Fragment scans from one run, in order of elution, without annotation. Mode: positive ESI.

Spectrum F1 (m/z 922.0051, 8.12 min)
133.029 8
298.033 7
416.783 7
452.457 6
481.892 7
501.265 7
551.953 7
559.108 7
574.525 8
631.744 7
703.635 7
729.691 9
849.708 6
922.012 100

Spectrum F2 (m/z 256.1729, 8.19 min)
95.086 5
98.061 18
124.108 8
126.079 6
127.039 5
152.100 8
169.132 35
170.139 13
177.098 5
195.116 8
197.128 100
198.129 15
239.157 5
256.176 15

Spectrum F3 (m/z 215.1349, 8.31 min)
99.094 4
102.065 4
116.069 7
118.063 5
125.070 100
126.071 7
127.087 8
134.075 4
157.073 7
158.068 5
173.106 19
174.108 9
195.078 8
198.100 6

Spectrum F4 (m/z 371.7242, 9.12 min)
120.081 24
127.086 35
155.080 98
183.148 68
184.153 16
195.148 24
211.145 43
217.132 46
223.140 21
245.127 38
284.139 100
285.139 19
302.149 38
370.211 33

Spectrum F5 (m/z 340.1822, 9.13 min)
112.049 4
118.059 2
132.102 4
181.096 100
182.099 7
209.091 32
209.127 2
210.092 7
211.144 4
212.070 3
224.060 2
229.153 17
230.153 3
322.180 2

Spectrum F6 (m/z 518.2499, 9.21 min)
112.075 6
120.080 5
181.104 5
199.068 5
209.050 5
225.165 5
245.128 6
263.137 9
306.107 43
307.105 6
373.180 17
419.189 100
420.192 19
421.197 5

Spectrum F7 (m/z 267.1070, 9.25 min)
114.127 11
121.063 11
124.038 9
134.048 34
146.062 8
154.075 9
160.070 12
165.022 9
167.024 12
169.054 8
182.047 100
231.068 9
248.096 19
267.110 10

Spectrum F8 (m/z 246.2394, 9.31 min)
102.091 3
110.077 2
120.083 5
138.091 2
153.073 2
154.073 16
155.078 2
184.039 2
201.129 3
202.221 5
217.132 4
228.235 22
229.239 3
246.242 100

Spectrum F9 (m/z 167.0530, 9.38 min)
105.067 10
107.999 8
115.005 6
118.028 7
120.079 17
131.068 11
133.012 27
135.058 7
140.115 7
149.046 10
151.025 100
153.015 7
157.004 7
167.055 30

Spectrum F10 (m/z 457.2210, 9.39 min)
102.056 26
120.079 13
127.086 14
152.053 9
155.081 12
166.088 14
197.090 100
197.127 13
211.108 10
213.158 10
218.138 13
245.126 32
246.134 20
284.134 11

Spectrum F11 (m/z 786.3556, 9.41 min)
185.092 5
213.086 59
214.087 7
229.154 100
230.157 13
284.123 24
285.121 5
300.194 7
372.158 6
487.181 29
488.180 10
512.274 15
530.226 5
558.223 11

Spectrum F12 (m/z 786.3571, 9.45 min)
185.094 5
213.086 48
214.090 5
229.154 100
230.161 10
247.109 7
284.126 29
285.131 6
300.193 5
372.150 5
487.183 34
512.266 11
513.270 7
558.219 11

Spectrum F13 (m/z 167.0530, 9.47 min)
103.054 10
107.115 5
115.004 5
116.997 5
120.080 20
125.070 9
133.013 68
134.017 12
150.949 5
151.023 100
152.023 17
152.971 5
153.022 15
167.056 17

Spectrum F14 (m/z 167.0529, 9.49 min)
97.075 6
115.005 9
117.013 6
118.030 7
133.012 44
134.013 5
149.044 6
149.112 7
151.024 100
152.023 8
153.014 5
153.036 7
158.033 5
167.054 25

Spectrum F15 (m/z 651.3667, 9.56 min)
136.061 11
152.057 14
183.149 13
195.114 13
211.142 15
215.136 9
280.200 34
308.195 14
322.179 26
330.207 12
348.068 9
396.166 10
427.252 100
428.257 24

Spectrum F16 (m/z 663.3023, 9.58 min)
120.078 2
189.088 2
224.079 3
237.123 2
286.046 2
308.131 2
493.211 5
550.248 3
560.282 15
561.280 6
606.289 6
607.306 3
622.020 5
663.310 100

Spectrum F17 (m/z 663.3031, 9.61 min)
97.031 5
213.127 5
224.077 4
245.095 9
295.092 5
312.161 5
333.122 5
338.102 6
392.080 5
560.291 12
561.299 10
622.037 12
661.221 5
663.310 100

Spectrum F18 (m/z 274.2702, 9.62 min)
102.091 3
106.086 5
109.025 1
114.092 1
155.037 1
164.048 1
165.020 1
166.056 1
193.016 1
212.235 1
230.245 2
256.262 20
257.266 5
274.274 100

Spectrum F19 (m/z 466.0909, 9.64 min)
164.993 11
166.086 10
178.071 65
190.073 43
203.069 12
208.084 66
217.095 10
224.096 12
236.074 34
253.153 10
254.091 100
255.090 24
270.078 11
323.150 10

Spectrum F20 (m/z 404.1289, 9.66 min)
136.062 100
155.086 13
158.119 7
170.102 8
185.055 7
191.057 8
195.145 8
212.062 9
213.014 8
225.090 8
243.139 7
244.112 11
245.134 8
322.178 7

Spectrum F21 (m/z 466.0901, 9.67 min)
120.078 12
145.060 6
157.068 5
178.072 38
190.072 19
197.059 6
208.084 39
209.090 9
217.134 6
236.077 20
243.144 6
254.088 100
263.076 5
275.144 6

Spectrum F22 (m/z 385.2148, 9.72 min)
129.102 13
140.071 17
141.068 7
146.075 6
147.045 7
168.103 6
172.082 10
212.110 7
230.099 8
255.095 9
259.136 7
301.158 9
304.078 9
385.218 100

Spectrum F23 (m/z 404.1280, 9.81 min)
97.027 6
98.983 11
105.068 2
136.062 100
136.996 3
137.063 10
164.994 3
195.010 5
197.128 2
209.052 3
210.033 2
213.017 6
214.015 3
255.127 3

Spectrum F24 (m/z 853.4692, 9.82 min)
136.058 22
183.147 56
184.150 16
211.143 22
324.231 13
385.188 53
413.180 100
441.305 48
482.235 14
510.224 20
595.336 46
596.335 13
623.323 51
736.403 20

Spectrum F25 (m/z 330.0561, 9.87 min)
103.064 6
136.038 8
136.061 100
137.066 6
137.100 6
149.063 10
162.099 5
170.060 7
187.108 4
213.117 8
270.019 5
284.105 9
301.125 5
330.058 16

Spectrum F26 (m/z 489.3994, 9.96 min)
114.086 7
147.077 6
188.065 6
203.049 6
241.116 6
276.069 8
355.141 7
387.296 8
427.341 7
444.350 100
445.351 27
446.340 11
469.059 6
489.405 26

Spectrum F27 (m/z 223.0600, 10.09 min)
110.074 22
111.059 39
122.069 25
123.055 20
136.062 22
137.066 22
147.019 23
162.081 20
167.056 28
179.119 23
190.995 86
207.034 100
209.009 53
211.022 21

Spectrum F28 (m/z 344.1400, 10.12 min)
113.110 5
133.025 8
140.068 6
141.100 30
150.030 6
152.058 11
173.120 5
179.072 5
211.112 13
222.106 5
240.233 100
241.229 12
300.134 5
315.076 6

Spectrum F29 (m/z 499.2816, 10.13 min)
111.057 7
123.038 7
136.073 18
138.031 8
162.095 8
164.923 11
173.124 12
196.098 8
201.118 11
267.192 8
437.124 8
497.261 9
497.376 11
499.285 100

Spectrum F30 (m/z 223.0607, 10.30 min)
150.081 13
151.021 10
151.119 10
169.035 20
179.125 10
190.999 71
191.998 15
192.102 8
192.994 13
207.033 75
208.032 14
209.012 100
210.009 10
211.013 16

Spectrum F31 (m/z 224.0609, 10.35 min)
105.073 64
115.056 54
121.100 66
135.096 57
136.109 76
137.074 58
148.958 57
151.029 46
179.075 40
192.998 55
206.094 41
207.035 100
210.008 61
210.042 46

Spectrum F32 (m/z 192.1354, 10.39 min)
102.134 7
107.045 11
109.064 13
112.092 9
119.049 100
120.046 8
120.086 5
132.080 5
135.042 17
149.046 7
180.100 6
192.136 6

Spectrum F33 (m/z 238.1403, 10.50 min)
108.083 4
119.085 5
121.088 4
123.080 4
126.059 4
136.112 23
136.908 4
137.093 4
148.072 6
149.097 6
154.121 4
178.122 100
186.002 4
238.139 17

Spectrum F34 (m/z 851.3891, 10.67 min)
119.087 5
135.084 6
284.132 3
361.020 4
389.156 5
415.208 9
437.194 100
438.196 31
439.193 7
453.176 4
457.140 4
500.087 4
549.487 14
550.501 5

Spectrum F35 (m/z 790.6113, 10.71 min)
95.084 8
123.116 8
149.134 14
150.054 100
151.057 8
177.162 10
191.179 8
219.213 8
258.150 8
342.242 13
354.244 9
546.427 9
682.553 40
683.553 16

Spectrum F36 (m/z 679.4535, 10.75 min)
118.086 7
129.051 4
170.037 3
173.081 4
233.171 4
246.060 4
306.201 4
339.218 4
348.204 4
351.207 4
381.257 4
400.213 4
677.334 5
679.457 100

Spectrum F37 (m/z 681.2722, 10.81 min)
152.057 10
211.976 6
235.101 5
259.113 5
336.214 5
339.170 5
371.159 6
591.283 14
592.259 5
592.312 6
635.271 7
677.458 8
679.468 17
681.275 100

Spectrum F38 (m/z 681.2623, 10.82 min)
136.061 48
270.245 50
337.088 42
337.235 78
351.208 48
369.205 43
512.219 41
545.266 68
591.275 96
592.282 63
635.276 45
636.269 57
678.456 41
679.464 100

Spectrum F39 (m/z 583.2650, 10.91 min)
103.059 8
120.081 6
136.082 6
179.063 6
236.956 7
255.157 10
260.079 6
347.214 6
407.187 6
438.161 6
494.196 6
522.275 7
580.199 8
583.272 100

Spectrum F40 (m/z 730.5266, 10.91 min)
135.119 9
164.914 8
185.055 6
193.077 7
214.981 6
225.965 7
265.259 14
308.303 7
429.148 7
435.182 9
589.516 100
590.532 48
591.527 30
592.531 9

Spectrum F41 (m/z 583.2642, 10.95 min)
109.050 9
155.089 9
197.097 8
209.168 8
219.045 8
281.180 8
287.003 8
303.220 8
352.179 11
419.179 10
526.184 8
537.258 14
558.023 11
583.273 100

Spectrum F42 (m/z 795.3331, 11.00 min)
239.264 4
241.110 4
275.032 5
347.219 5
384.192 4
434.150 4
472.973 4
485.216 5
659.348 7
705.353 13
706.342 5
748.288 4
749.339 5
795.341 100

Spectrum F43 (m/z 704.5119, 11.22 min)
119.117 6
135.117 7
136.072 6
136.120 7
151.145 6
223.061 11
224.048 6
233.035 7
282.276 9
285.015 10
417.231 5
563.505 100
564.510 53
565.508 18

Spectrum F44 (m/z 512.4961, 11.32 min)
118.089 8
166.083 7
235.058 10
256.263 100
257.266 19
277.063 10
280.148 7
283.262 74
284.267 14
305.210 7
308.995 8
311.294 11
370.108 9
412.126 7

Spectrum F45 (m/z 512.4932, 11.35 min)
109.100 9
136.061 9
198.079 9
203.134 9
228.997 8
256.261 100
257.070 10
257.257 13
274.279 15
279.088 8
283.263 89
284.263 18
311.302 12
325.276 8

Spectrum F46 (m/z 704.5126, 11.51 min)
95.084 4
109.104 4
121.101 5
233.227 4
239.237 6
282.275 3
294.280 9
313.280 4
325.280 5
342.027 3
433.231 5
563.506 100
564.512 47
565.508 12

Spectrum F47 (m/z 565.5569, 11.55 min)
103.119 6
144.069 6
197.129 6
257.145 8
281.302 12
282.279 100
283.278 17
299.302 10
309.324 21
310.309 91
311.308 19
327.337 18
346.150 11
563.445 6

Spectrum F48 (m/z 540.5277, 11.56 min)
256.263 100
257.271 11
273.094 9
281.293 13
282.280 89
283.267 71
284.288 33
285.294 10
300.316 9
311.293 53
312.298 14
336.241 11
462.294 9
540.536 96

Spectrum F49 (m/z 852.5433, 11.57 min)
169.136 7
188.086 14
206.101 11
206.135 7
220.033 7
357.077 7
359.027 12
543.298 7
549.486 100
550.487 31
551.500 15
552.509 7
768.516 9
852.545 8

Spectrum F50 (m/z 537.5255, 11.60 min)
99.044 5
256.263 37
257.266 6
268.989 6
281.294 7
282.278 100
283.282 20
284.295 8
285.053 5
299.304 11
300.301 9
311.297 23
461.281 7
485.310 7

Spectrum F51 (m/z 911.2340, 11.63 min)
103.076 12
111.079 5
147.104 16
191.124 8
205.104 5
267.128 6
554.007 100
555.009 29
556.008 6
598.027 5
642.056 6
730.130 7
909.397 4
911.247 12

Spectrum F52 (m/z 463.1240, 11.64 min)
167.055 14
207.031 14
209.007 6
223.064 42
225.043 100
226.042 11
227.023 9
227.038 9
281.048 24
283.031 10
285.013 7
299.062 87
300.064 20
301.063 11

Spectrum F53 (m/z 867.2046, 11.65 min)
103.076 5
132.955 3
191.128 3
554.008 100
555.006 5
555.988 4
561.500 7
563.506 8
564.504 4
565.485 14
642.052 3
686.084 3
850.182 4
867.215 12

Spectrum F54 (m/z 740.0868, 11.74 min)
115.090 10
118.083 6
146.980 7
185.078 20
202.081 9
242.134 15
249.148 7
343.218 7
359.129 7
603.538 7
737.500 10
738.328 9
738.487 7
740.094 100

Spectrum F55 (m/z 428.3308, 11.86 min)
95.084 53
97.066 70
109.099 66
125.095 62
128.104 82
139.110 56
141.123 98
175.146 83
184.105 64
198.072 53
236.127 60
301.288 100
319.301 68
336.325 81

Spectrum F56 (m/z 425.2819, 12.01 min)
109.105 5
123.099 8
155.003 7
156.874 8
171.012 10
201.066 5
237.110 6
251.100 5
268.099 6
298.164 5
309.184 7
365.176 6
423.140 6
425.285 100

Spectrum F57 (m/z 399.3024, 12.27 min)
101.062 5
110.015 5
111.084 8
124.110 4
151.076 5
154.869 5
185.147 5
208.102 9
225.092 6
291.175 5
336.228 12
397.228 5
397.275 7
399.308 100

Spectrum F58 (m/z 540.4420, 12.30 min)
133.086 37
139.074 8
218.125 7
281.307 13
282.279 100
283.280 33
286.070 9
299.303 23
327.217 8
328.194 9
461.280 18
462.280 12
464.272 8
486.318 15

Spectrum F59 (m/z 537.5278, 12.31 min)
244.188 4
253.144 6
273.128 4
281.296 22
282.280 100
283.030 8
283.282 24
299.305 17
300.307 5
301.047 4
327.198 5
461.281 10
485.314 4
486.318 4

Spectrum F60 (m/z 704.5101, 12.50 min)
115.077 11
299.064 27
300.065 17
301.059 13
341.011 17
355.067 74
355.289 11
356.070 25
359.034 27
371.096 12
429.087 12
445.119 14
563.504 100
564.504 45

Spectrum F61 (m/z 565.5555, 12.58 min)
120.078 7
146.036 7
202.106 7
281.286 9
282.278 61
283.284 32
299.307 33
309.319 15
310.312 100
311.307 10
327.339 14
328.331 10
364.180 7
563.376 7

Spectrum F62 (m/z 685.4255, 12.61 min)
109.099 10
118.086 6
161.075 7
261.081 7
327.335 6
341.017 7
355.087 9
398.181 7
429.191 7
496.302 7
547.479 7
552.323 11
591.305 14
685.431 100

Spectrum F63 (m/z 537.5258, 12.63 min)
133.084 2
167.071 2
267.046 2
281.295 15
282.278 100
283.281 14
284.280 3
299.303 16
300.314 3
329.120 2
335.128 2
461.267 2
463.281 4
485.321 3

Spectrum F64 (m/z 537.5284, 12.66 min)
112.077 2
124.093 2
219.076 2
230.105 2
281.294 15
282.281 100
283.279 36
284.287 3
299.307 17
300.322 2
327.369 2
461.281 6
485.296 3
493.170 2

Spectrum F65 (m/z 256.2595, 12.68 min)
112.078 38
127.096 43
131.087 37
152.093 33
154.084 81
155.068 100
181.084 35
182.084 46
186.122 51
210.105 52
212.127 100
212.159 40
219.145 33
219.171 37

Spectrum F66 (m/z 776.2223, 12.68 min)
167.056 17
223.061 37
281.051 16
285.009 24
297.085 19
299.057 50
300.060 19
355.071 100
356.070 42
357.068 21
359.028 35
371.101 32
372.101 16
429.091 26

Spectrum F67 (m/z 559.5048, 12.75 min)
98.070 100
109.106 75
227.090 71
239.064 79
259.124 80
309.129 67
317.074 78
334.033 84
388.257 68
423.181 69
503.212 69
514.257 78
557.131 79
557.466 73

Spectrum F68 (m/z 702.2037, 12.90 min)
167.055 14
223.063 42
225.043 25
285.010 28
299.061 54
300.062 12
355.070 100
356.071 28
357.067 19
359.028 50
360.030 13
371.100 17
373.081 11
429.089 19

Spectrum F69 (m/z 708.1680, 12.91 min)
225.057 26
299.072 26
300.065 35
355.067 55
356.071 41
357.067 100
358.070 40
361.022 23
372.102 24
373.098 39
374.098 33
431.090 27
432.081 33
708.163 51

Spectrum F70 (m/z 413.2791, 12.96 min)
125.106 79
146.020 64
153.053 58
157.052 56
205.145 80
207.100 74
238.058 57
248.089 63
249.171 62
251.179 60
281.177 58
326.212 62
355.274 100
411.379 99

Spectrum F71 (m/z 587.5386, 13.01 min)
115.075 72
133.089 66
159.104 74
166.991 68
200.102 66
283.099 66
289.129 69
313.282 100
317.930 67
370.142 68
381.011 69
383.165 66
478.102 71
543.168 88

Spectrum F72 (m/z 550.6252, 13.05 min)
165.097 7
185.065 5
254.144 6
273.001 6
287.056 5
297.123 6
298.948 5
303.015 5
305.137 6
343.036 5
460.240 6
507.155 6
531.315 7
550.627 100

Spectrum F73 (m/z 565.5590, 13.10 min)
238.145 7
281.299 28
282.281 82
283.277 40
284.049 7
297.100 7
299.306 32
309.323 13
310.310 100
310.364 10
311.310 19
312.323 9
327.337 12
563.354 14

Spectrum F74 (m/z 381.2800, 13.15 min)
112.075 16
120.083 9
126.085 9
154.045 10
180.094 13
234.117 27
236.119 13
263.136 11
291.172 84
292.186 17
293.185 12
336.231 100
338.241 13
379.276 12

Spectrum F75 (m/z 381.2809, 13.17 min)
127.093 10
178.089 9
179.074 10
180.096 11
209.079 10
225.156 15
234.111 33
265.152 9
279.168 16
291.170 41
293.180 10
336.228 39
337.224 14
381.281 100

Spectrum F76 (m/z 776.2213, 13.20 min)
167.052 17
223.059 14
225.043 18
281.049 16
285.013 21
297.085 14
299.061 25
355.070 100
356.064 27
359.029 60
360.036 24
371.101 30
372.101 20
429.095 31

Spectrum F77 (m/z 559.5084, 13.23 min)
114.048 4
116.079 4
165.156 4
187.107 5
195.107 4
202.184 4
229.044 5
269.152 5
288.012 4
357.069 6
517.261 7
539.258 4
557.436 4
559.516 100

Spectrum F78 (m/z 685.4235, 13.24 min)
123.046 48
145.098 45
169.189 46
171.117 43
223.065 55
225.046 52
234.178 49
355.062 46
359.028 52
496.277 64
497.273 100
682.275 63
683.296 100
683.510 54

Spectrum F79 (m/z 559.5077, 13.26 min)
144.040 43
166.098 72
171.073 47
176.068 51
189.166 43
193.083 45
205.188 37
226.084 47
252.163 37
259.108 38
269.115 36
445.352 35
556.195 37
557.364 100

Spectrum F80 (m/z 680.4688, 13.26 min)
173.088 10
174.062 9
190.990 8
439.204 16
440.215 15
495.268 89
496.273 42
551.330 100
552.331 44
607.390 86
608.392 38
663.458 46
664.455 28
677.471 8

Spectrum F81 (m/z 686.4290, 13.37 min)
223.064 3
271.235 3
273.211 3
301.097 3
327.360 4
358.863 3
360.020 3
383.067 3
393.190 3
429.088 4
514.145 3
554.337 3
559.304 3
686.437 100

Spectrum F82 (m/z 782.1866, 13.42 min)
224.066 43
225.057 31
299.061 60
300.067 36
301.059 57
355.069 76
356.070 71
357.065 100
358.073 39
359.029 41
359.069 33
360.022 34
361.028 49
782.189 69

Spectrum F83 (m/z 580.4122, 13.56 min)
181.124 7
195.106 9
211.066 7
281.288 14
282.280 18
283.282 7
283.299 8
287.153 7
288.164 6
313.186 8
317.098 7
380.237 25
578.662 31
580.410 100

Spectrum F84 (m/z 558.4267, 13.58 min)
114.057 74
132.064 59
179.074 23
228.217 23
233.164 27
322.240 89
323.227 26
340.252 100
341.242 27
358.292 23
359.260 25
360.028 24
383.249 24
556.266 31

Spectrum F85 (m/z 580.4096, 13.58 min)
183.216 6
282.279 11
288.033 6
297.266 5
299.293 5
307.099 7
310.013 5
380.242 33
463.340 5
476.196 5
531.346 7
538.270 5
578.648 21
580.418 100

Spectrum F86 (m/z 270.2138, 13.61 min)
97.098 7
98.061 16
112.076 14
140.107 22
167.121 16
168.101 30
169.089 14
184.100 7
207.149 29
210.109 9
224.124 13
225.159 100
226.150 12
227.149 6

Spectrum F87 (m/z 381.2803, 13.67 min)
112.076 15
126.091 29
145.030 11
206.117 10
212.082 10
225.162 12
279.168 18
291.170 81
292.180 11
334.217 12
336.227 66
337.229 28
379.266 22
381.284 100

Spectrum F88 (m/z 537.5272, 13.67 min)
167.058 5
191.111 4
281.288 8
282.278 100
283.283 14
299.312 17
300.306 4
310.316 5
329.100 4
365.189 4
382.312 4
461.264 6
496.159 4
537.530 6

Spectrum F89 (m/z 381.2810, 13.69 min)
111.078 11
112.075 21
126.093 8
178.078 10
234.108 28
235.107 10
279.168 22
291.168 79
292.170 12
336.227 54
337.179 8
338.236 10
379.269 10
381.286 100

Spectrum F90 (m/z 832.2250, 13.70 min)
167.058 27
221.089 19
225.041 15
239.092 53
281.053 21
299.061 72
300.066 15
355.069 100
356.076 29
357.061 14
359.026 21
415.038 15
429.091 27
504.107 14

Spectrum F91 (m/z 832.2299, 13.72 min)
167.057 19
225.043 27
239.093 60
281.048 13
285.009 15
299.060 82
300.062 25
301.056 15
355.070 100
356.069 32
357.067 14
359.023 30
415.035 22
429.096 13

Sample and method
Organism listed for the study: Colostethus panamansis
Acquired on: maXis
Study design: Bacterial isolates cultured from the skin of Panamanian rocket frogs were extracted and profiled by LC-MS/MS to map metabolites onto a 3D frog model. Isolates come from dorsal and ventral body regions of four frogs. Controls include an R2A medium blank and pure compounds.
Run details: medium: R2A broth; extract: ethyl acetate; setting: ventral skin
Title: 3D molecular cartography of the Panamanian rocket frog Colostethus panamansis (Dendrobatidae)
